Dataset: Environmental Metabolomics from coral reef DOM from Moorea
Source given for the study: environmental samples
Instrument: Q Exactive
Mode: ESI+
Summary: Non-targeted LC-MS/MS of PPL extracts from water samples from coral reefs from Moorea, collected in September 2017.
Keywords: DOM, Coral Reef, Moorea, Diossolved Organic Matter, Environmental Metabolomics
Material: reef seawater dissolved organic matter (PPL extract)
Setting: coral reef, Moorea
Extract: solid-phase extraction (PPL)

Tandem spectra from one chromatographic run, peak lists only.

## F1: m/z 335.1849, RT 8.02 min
95.0855 [36], 107.0855 [28], 119.0856 [30], 133.1011 [28], 145.1014 [27],
157.1013 [27], 159.1169 [33], 171.1171 [27], 183.1173 [27], 215.1072 [31],
243.1379 [38], 257.1171 [28], 257.1532 [40], 271.1689 [30], 303.1592 [29],
317.1746 [49], 317.2117 [45], 335.1848 [100]

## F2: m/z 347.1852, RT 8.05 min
107.0855 [19], 145.1013 [17], 147.1168 [15], 171.1165 [13], 205.1229 [14],
227.1068 [15], 227.1431 [14], 241.1224 [14], 241.1585 [14], 269.1533 [19],
283.1689 [22], 287.1641 [14], 291.1226 [31], 301.1792 [20], 311.1638 [17],
315.1598 [15], 329.1745 [32], 347.1852 [100]

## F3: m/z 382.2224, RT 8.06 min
125.0598 [7], 139.0752 [8], 147.1169 [8], 161.1325 [5], 195.1378 [9],
217.1223 [8], 245.1172 [6], 255.1740 [7], 273.1845 [18], 283.1689 [7],
291.1950 [18], 301.1791 [23], 319.1894 [19], 329.1743 [7], 333.1693 [6],
347.1505 [4], 347.1855 [100], 365.1964 [56]

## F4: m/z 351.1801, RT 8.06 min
107.0854 [66], 109.0650 [57], 119.0856 [64], 145.1012 [58], 157.1014 [60],
159.1169 [57], 171.1170 [65], 199.1115 [58], 227.1428 [55], 259.1329 [57],
273.1484 [100], 277.1594 [80], 287.1644 [67], 291.1587 [67], 301.1430 [67],
319.1539 [75], 333.1693 [95], 333.2052 [58]

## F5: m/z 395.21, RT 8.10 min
119.0854 [89], 121.1011 [73], 133.1012 [81], 165.0916 [68], 171.1167 [96],
175.1113 [73], 187.1118 [61], 217.1225 [68], 229.1220 [64], 285.1482 [62],
299.1640 [64], 303.1591 [78], 317.1743 [75], 331.1892 [80], 349.2014 [65],
363.1393 [66], 377.1964 [70], 395.2143 [100]

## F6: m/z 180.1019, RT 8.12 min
120.0442 [6], 137.0471 [27], 152.0706 [85], 165.0784 [23], 180.1018 [100]

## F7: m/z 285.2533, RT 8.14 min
85.0648 [4], 88.1121 [11], 170.1539 [54], 197.1649 [4], 198.1488 [100]

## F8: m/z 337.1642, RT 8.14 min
83.0492 [42], 109.0647 [41], 119.0856 [52], 133.1013 [48], 157.1016 [50],
171.1165 [47], 185.1317 [43], 199.1112 [47], 203.1064 [45], 213.1283 [41],
217.1227 [54], 231.1377 [59], 245.1162 [46], 259.1327 [71], 305.1376 [53],
319.1537 [59], 319.1902 [57], 337.1632 [100]

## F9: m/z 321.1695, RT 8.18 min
107.0855 [20], 119.0853 [23], 145.1008 [24], 157.1015 [21], 159.1164 [21],
187.1120 [20], 201.1276 [21], 215.1068 [21], 215.1433 [30], 229.1227 [25],
243.1380 [31], 257.1539 [23], 261.1483 [36], 275.1641 [28], 289.1434 [23],
303.1584 [42], 303.1949 [23], 321.1686 [100]

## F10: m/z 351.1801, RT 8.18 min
107.0856 [39], 119.0856 [49], 133.1010 [38], 145.1012 [47], 157.1011 [39],
159.1169 [39], 171.1167 [47], 231.1374 [40], 259.1329 [38], 273.1483 [64],
283.1692 [57], 301.1428 [44], 301.1794 [69], 315.1583 [38], 315.1956 [40],
333.1687 [67], 333.2062 [87], 351.1790 [100]

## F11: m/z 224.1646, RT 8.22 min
110.0601 [3], 138.0912 [6], 150.0910 [3], 152.1069 [4], 163.0991 [4],
164.1069 [24], 178.1225 [5], 206.1540 [74], 224.1646 [100]

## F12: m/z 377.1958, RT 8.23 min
81.0701 [21], 109.0648 [26], 119.0853 [23], 133.1009 [26], 145.1012 [23],
157.1012 [22], 159.1165 [28], 229.1219 [22], 239.1434 [23], 271.1680 [21],
299.1633 [35], 313.1794 [28], 317.1759 [25], 327.1587 [29], 331.1909 [23],
345.1700 [27], 359.1849 [50], 377.1947 [100]
